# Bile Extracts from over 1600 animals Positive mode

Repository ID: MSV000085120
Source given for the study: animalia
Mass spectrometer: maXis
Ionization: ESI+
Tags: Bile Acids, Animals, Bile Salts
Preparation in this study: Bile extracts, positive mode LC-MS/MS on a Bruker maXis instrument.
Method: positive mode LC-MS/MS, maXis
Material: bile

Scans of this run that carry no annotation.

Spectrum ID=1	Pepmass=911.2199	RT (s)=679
     m/z (Th)    Height [%]
===========================
     911.2165           100
     226.9486            52
     362.9222            15
     908.8409            12
     355.0691            11
     359.0309            11
     299.0617             8
     167.0602             8
     239.0887             7
     430.9052             7
     356.0750             7
     158.9614             7
     429.0776             7
     241.0881             6
//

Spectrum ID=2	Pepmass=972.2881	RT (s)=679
     m/z (Th)    Height [%]
===========================
     226.9514           100
     362.9197            47
     430.9097            37
     498.9092            14
     294.9334            12
     768.5395             8
     158.9665             7
     566.8945             7
     146.9666             6
     542.9370             5
     431.9012             5
     349.0528             4
     465.2139             4
     432.9160             4
//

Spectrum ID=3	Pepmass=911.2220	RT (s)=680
     m/z (Th)    Height [%]
===========================
     911.2174           100
     226.9513            53
     239.0934            15
     299.0609            13
     359.0296            12
     362.9302            11
     431.0946            11
     430.9110            11
     360.0238            10
     355.0712             9
     356.0668             8
     301.0627             8
     357.0674             8
     167.0522             8
//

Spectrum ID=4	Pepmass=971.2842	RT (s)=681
     m/z (Th)    Height [%]
===========================
     226.9469           100
     430.9125            56
     362.9258            37
     294.9387            24
     566.8886            19
     498.8999            14
     768.5400            11
     158.9648            10
     498.8438             8
     362.8647             7
     634.8785             7
     769.5793             7
     654.9510             7
     134.9999             6
//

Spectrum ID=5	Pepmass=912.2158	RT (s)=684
     m/z (Th)    Height [%]
===========================
     912.2194           100
     226.9536            27
     361.0282            10
     135.0071            10
     356.0735             9
     359.0207             9
     200.9530             8
     360.0152             8
     357.0563             8
     431.0768             8
     300.0599             7
     355.0729             6
     270.9832             6
     362.9117             6
//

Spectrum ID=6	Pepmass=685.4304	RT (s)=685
     m/z (Th)    Height [%]
===========================
     685.4335           100
     226.9498            34
     158.9715            18
     413.2596             6
     259.0703             5
     330.1212             5
//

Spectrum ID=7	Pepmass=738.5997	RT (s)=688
     m/z (Th)    Height [%]
===========================
     670.6066           100
     671.6073            47
     226.9521            24
     413.2656            12
     672.6177            11
     265.9609             6
     158.9636             5
     349.0658             4
     670.4633             4
     413.2292             4
     671.5010             4
     135.0005             4
     176.0621             4
     414.2697             4
//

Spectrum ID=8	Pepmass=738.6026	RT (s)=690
     m/z (Th)    Height [%]
===========================
     670.6113           100
     671.6161            43
     226.9520            37
     413.2627            14
     672.6161            11
     670.4520            11
     670.5064            10
     671.5255             7
     226.9240             6
     301.1413             5
     673.5953             4
     158.9574             4
     672.5598             3
     270.9702             3
//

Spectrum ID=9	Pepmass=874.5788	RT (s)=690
     m/z (Th)    Height [%]
===========================
     226.9535           100
     158.9639            94
     670.6110            20
     806.5631            19
     807.5756            12
     671.6031            12
     146.9845            12
     134.9993            12
     200.9493            10
     362.9309            10
     270.9797             8
     315.0053             7
     413.2544             7
     748.4703             7
//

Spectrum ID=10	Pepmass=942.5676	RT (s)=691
     m/z (Th)    Height [%]
===========================
     226.9509           100
     158.9637            33
     294.9341            10
     623.5061             8
     430.9037             8
     671.6007             7
     806.5774             6
     670.6031             6
     362.9344             6
     270.9742             6
     670.5708             5
     200.9433             5
     747.4996             5
     670.6411             4
//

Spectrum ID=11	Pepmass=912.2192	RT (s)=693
     m/z (Th)    Height [%]
===========================
     912.2162           100
     226.9478            71
     909.8294            19
     158.9632            14
     362.9295            13
     780.5250            13
     299.0610            13
     270.9714            12
     227.9522            11
     355.0724            11
     721.4659            10
     226.0367             9
     644.5762             9
     115.1066             8
//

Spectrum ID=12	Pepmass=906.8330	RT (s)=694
     m/z (Th)    Height [%]
===========================
     226.9496           100
     362.9283            34
     430.9092            34
     294.9488            15
     158.9659            12
     355.0655             9
     429.1007             9
     566.8794             7
     239.0956             7
     299.0644             6
     359.0291             6
     225.0422             5
     418.9974             5
     356.0809             5
//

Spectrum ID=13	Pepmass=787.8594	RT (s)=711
     m/z (Th)    Height [%]
===========================
     184.0729           100
     226.9518            70
     243.9432            33
     362.9242            15
     185.0785            15
     158.9679            14
     176.0662            11
     226.9127            11
     311.0125             9
     107.9643             9
     175.0262             8
     146.9819             6
     227.9476             6
     447.9026             6
//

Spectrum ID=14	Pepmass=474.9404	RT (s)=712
     m/z (Th)    Height [%]
===========================
     135.0006           100
     134.0194            15
     132.9881            13
     200.9558            12
     204.0677             9
     473.3077             7
     137.0165             6
     202.0338             6
     270.9704             6
//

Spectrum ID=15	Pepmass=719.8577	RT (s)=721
     m/z (Th)    Height [%]
===========================
     226.9497           100
     243.9426            32
     244.9685            19
     158.9640            17
     135.0029            16
     379.9180            16
     200.9441            14
     311.9275            11
     175.0305            10
     176.0576            10
     270.9860             8
     294.9410             7
     244.9422             7
     315.0065             7
//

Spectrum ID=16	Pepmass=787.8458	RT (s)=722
     m/z (Th)    Height [%]
===========================
     184.0710           100
     226.9523            95
     362.9316            20
     447.9021            18
     243.9435            18
     158.9642            15
     270.9826            13
     294.9493            12
     226.8830            11
     315.0161            10
     314.9889             9
     311.9250             9
     379.9228             9
     185.0691             7
//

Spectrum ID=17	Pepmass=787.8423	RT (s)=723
     m/z (Th)    Height [%]
===========================
     184.0725           100
     226.9530            99
     158.9610            40
     243.9393            33
     135.0028            20
     314.9953            16
     294.9362            15
     312.0284            11
     175.9459            11
     185.0864            11
     200.9494            10
     227.9594            10
     362.9221             8
     379.9162             8
//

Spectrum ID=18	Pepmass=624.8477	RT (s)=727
     m/z (Th)    Height [%]
===========================
     622.0289           100
     226.9476            31
     623.0364            20
     216.9254            18
     540.0009            18
     200.9497            18
     158.9637            16
     477.9891            12
     558.0295            10
     331.9549             8
     539.9418             8
     541.0060             7
     557.9856             7
     621.9164             6
//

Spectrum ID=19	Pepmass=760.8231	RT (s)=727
     m/z (Th)    Height [%]
===========================
     184.0722           100
     226.9516            22
     216.9244            10
     200.9481             7
     185.0765             4
     270.9792             4
     148.0026             3
     158.9626             3
//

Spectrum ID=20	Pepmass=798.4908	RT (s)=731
     m/z (Th)    Height [%]
===========================
     798.4937           100
     542.2511            83
     184.0733            65
     543.2575            30
     146.9827            25
     226.9518            16
     544.2520             9
     677.5082             9
     611.5013             8
     736.4890             7
     796.4788             7
     612.4983             7
     590.5256             6
     794.5729             5
//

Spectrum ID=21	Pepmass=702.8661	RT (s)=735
     m/z (Th)    Height [%]
===========================
     226.9507           100
     158.9643            22
     362.9257            11
     430.9133             5
     294.9399             5
     227.9553             3
     184.0744             3
     228.9584             2
//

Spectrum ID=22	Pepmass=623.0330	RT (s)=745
     m/z (Th)    Height [%]
===========================
     623.0319           100
     540.0078            98
     477.9902            41
     558.0157            29
     393.9696            23
     413.9759            21
     475.9867            18
     351.9609            16
     331.9524            16
     455.9911            14
     415.9688            12
     478.9820            11
     541.0075             9
     289.9410             9
//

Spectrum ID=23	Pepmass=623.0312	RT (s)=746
     m/z (Th)    Height [%]
===========================
     540.0082           100
     623.0302            94
     558.0173            39
     477.9837            36
     393.9679            28
     475.9939            20
     415.9735            19
     455.9886            16
     413.9777            14
     331.9499            13
     541.0041            11
     457.9848            11
     351.9643            10
     289.9419             8
//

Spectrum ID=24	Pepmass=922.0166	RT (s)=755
     m/z (Th)    Height [%]
===========================
     922.0129           100
     301.1410            50
     302.1235            12
     789.9982             9
     760.1414             8
     677.9543             5
     322.9196             5
//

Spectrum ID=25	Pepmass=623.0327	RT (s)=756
     m/z (Th)    Height [%]
===========================
     540.0057           100
     623.0328            83
     477.9892            33
     558.0187            27
     393.9711            24
     455.9840            21
     415.9729            19
     475.9922            18
     413.9770            14
     541.0104            12
     351.9583            10
     289.9425             9
     331.9517             9
     291.9398             6
//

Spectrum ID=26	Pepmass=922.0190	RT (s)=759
     m/z (Th)    Height [%]
===========================
     922.0173           100
     301.1357            30
     621.9944             7
     436.3849             7
     677.9516             7
     679.7724             6
     147.1132             5
     303.0270             5
//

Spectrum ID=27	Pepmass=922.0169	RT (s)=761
     m/z (Th)    Height [%]
===========================
     922.0200           100
     301.1428            27
     302.1467            10
     622.0350             5
     644.0071             5
     399.9437             4
     544.9767             4
     621.6397             4
//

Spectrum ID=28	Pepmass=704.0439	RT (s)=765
     m/z (Th)    Height [%]
===========================
     644.0125           100
     645.0259            12
     643.9153            10
     415.2744             6
     223.0233             5
     602.0278             5
     358.8065             5
     452.1060             5
//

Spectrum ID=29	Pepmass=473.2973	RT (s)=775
     m/z (Th)    Height [%]
===========================
     413.2633           100
     301.1377            37
     414.2718            26
     189.0222            10
     171.0123            10
     241.0039             8
     313.1998             6
     302.1304             6
     223.1243             6
     284.9453             6
     286.8910             5
     239.8855             5
     179.0320             5
     359.2617             5
//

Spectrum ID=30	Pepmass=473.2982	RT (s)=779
     m/z (Th)    Height [%]
===========================
     413.2605           100
     414.2664            25
     301.1327            23
     353.1332            11
     302.1442            10
     189.0142            10
     414.2241             6
     242.0413             6
     309.1479             6
     252.0048             5
//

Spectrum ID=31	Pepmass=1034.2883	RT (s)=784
     m/z (Th)    Height [%]
===========================
     413.2625           100
     414.2682            26
     301.1357            10
     415.2762             6
     644.0081             2
     413.1180             2
     302.1382             2
//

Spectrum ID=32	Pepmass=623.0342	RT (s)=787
     m/z (Th)    Height [%]
===========================
     540.0051           100
     623.0325            84
     477.9905            40
     558.0137            36
     393.9694            25
     475.9938            23
     455.9846            21
     413.9785            18
     331.9510            14
     541.0098            14
     415.9691            14
     351.9625            13
     289.9416             8
     457.9820             8
//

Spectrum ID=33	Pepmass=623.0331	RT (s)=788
     m/z (Th)    Height [%]
===========================
     540.0056           100
     623.0322            95
     477.9866            38
     558.0144            31
     475.9931            25
     393.9690            23
     455.9915            23
     415.9695            15
     413.9736            14
     541.0113            12
     331.9532            12
     289.9402             9
     351.9586             9
     457.9807             6
//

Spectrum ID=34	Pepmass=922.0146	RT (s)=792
     m/z (Th)    Height [%]
===========================
     922.0158           100
     301.1376            11
     413.2751             3
     134.9986             3
     789.9985             3
     303.1303             3
     681.4809             2
//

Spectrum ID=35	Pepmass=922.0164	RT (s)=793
     m/z (Th)    Height [%]
===========================
     922.0169           100
     301.1422            11
     677.9577             4
     301.0931             4
     565.9627             4
     302.1423             3
     602.8759             3
//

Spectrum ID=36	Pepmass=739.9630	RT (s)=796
     m/z (Th)    Height [%]
===========================
     413.2651           100
     414.2727            36
     347.2602            16
     301.1440            14
     349.2779            12
     349.0620            12
     415.2681             7
     622.0586             6
     209.0792             6
     348.2464             5
     149.0057             4
     312.0032             4
     507.3889             4
//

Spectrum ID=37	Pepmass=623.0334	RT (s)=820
     m/z (Th)    Height [%]
===========================
     540.0081           100
     623.0302            82
     477.9908            46
     558.0161            38
     393.9699            28
     475.9936            26
     455.9839            23
     413.9767            16
     541.0129            16
     331.9563            13
     415.9739            13
     289.9446            10
     457.9828             9
     351.9600             8
//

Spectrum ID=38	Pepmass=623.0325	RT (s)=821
     m/z (Th)    Height [%]
===========================
     540.0059           100
     623.0314            91
     477.9894            39
     558.0178            35
     475.9939            28
     393.9688            23
     455.9872            21
     415.9731            16
     413.9792            14
     331.9521            12
     541.0120            12
     351.9598             9
     457.9820             6
     289.9450             6
//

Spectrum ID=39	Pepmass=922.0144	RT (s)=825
     m/z (Th)    Height [%]
===========================
     922.0145           100
     301.1406            18
     789.9910             6
     677.9581             4
     362.9270             3
     691.2449             3
     370.8674             3
//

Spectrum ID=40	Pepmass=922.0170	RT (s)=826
     m/z (Th)    Height [%]
===========================
     922.0073           100
     301.1460            17
     453.9666             4
     414.2605             4
     789.9752             4
     643.8575             4
//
